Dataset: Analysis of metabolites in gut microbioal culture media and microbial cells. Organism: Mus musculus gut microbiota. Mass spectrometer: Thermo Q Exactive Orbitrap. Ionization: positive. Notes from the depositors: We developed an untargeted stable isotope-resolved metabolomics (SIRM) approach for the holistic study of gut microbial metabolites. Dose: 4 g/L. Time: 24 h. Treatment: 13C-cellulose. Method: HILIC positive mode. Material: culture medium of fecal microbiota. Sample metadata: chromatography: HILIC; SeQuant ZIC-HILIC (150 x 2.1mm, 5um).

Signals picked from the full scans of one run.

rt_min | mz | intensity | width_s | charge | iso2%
2.97 | 302.271 | 4.9e5 | 26 | - | -
2.99 | 239.113 | 1.1e6 | 41 | - | -
2.99 | 347.329 | 4.6e5 | 26 | - | -
3.04 | 250.143 | 1.6e6 | 14 | - | -
3.04 | 216.159 | 1.1e6 | 17 | - | -
3.09 | 139.123 | 1.7e6 | 63 | - | -
3.09 | 132.097 | 6.6e5 | 11 | - | -
3.09 | 143.154 | 6.0e5 | 41 | - | -
3.13 | 317.318 | 1.9e6 | 33 | - | -
3.18 | 247.107 | 3.4e6 | 16 | 1 | -
3.18 | 335.328 | 1.6e6 | 30 | - | -
3.18 | 299.307 | 1.3e6 | 24 | - | -
3.18 | 334.325 | 4.7e5 | 29 | - | -
3.20 | 380.386 | 1.8e6 | 20 | - | -
3.20 | 378.370 | 9.7e5 | 27 | - | -
3.20 | 215.093 | 6.8e5 | 86 | - | -
3.20 | 379.383 | 6.1e5 | 19 | - | -
3.20 | 316.314 | 6.0e5 | 26 | - | -
3.23 | 298.113 | 4.7e5 | 10 | - | -
3.25 | 202.143 | 2.2e6 | 16 | 1 | -
3.25 | 466.423 | 1.1e6 | 19 | - | -
3.25 | 200.128 | 6.9e5 | 20 | - | -
3.28 | 236.128 | 1.9e6 | 14 | - | -
3.28 | 238.134 | 8.8e5 | 11 | - | -
3.28 | 204.150 | 7.1e5 | 16 | - | -
3.28 | 132.107 | 6.4e5 | 36 | - | -
3.28 | 464.406 | 5.9e5 | 19 | - | -
3.28 | 240.141 | 4.7e5 | 16 | - | -
3.32 | 86.061 | 5.3e6 | 47 | - | -
3.35 | 79.022 | 1.5e6 | 59 | - | -
3.35 | 392.217 | 5.4e5 | 23 | - | -
3.35 | 134.106 | 5.1e5 | 46 | - | -
3.37 | 242.048 | 6.1e5 | 13 | - | -
3.39 | 298.059 | 1.6e6 | 13 | - | -
3.39 | 132.107 | 8.3e5 | 29 | - | -
3.42 | 365.181 | 8.1e5 | 21 | - | -
3.42 | 376.354 | 4.8e5 | 27 | - | -
3.44 | 113.108 | 3.4e6 | 17 | 1 | -
3.44 | 394.365 | 1.3e6 | 13 | - | -
3.47 | 260.037 | 1.1e6 | 13 | - | -
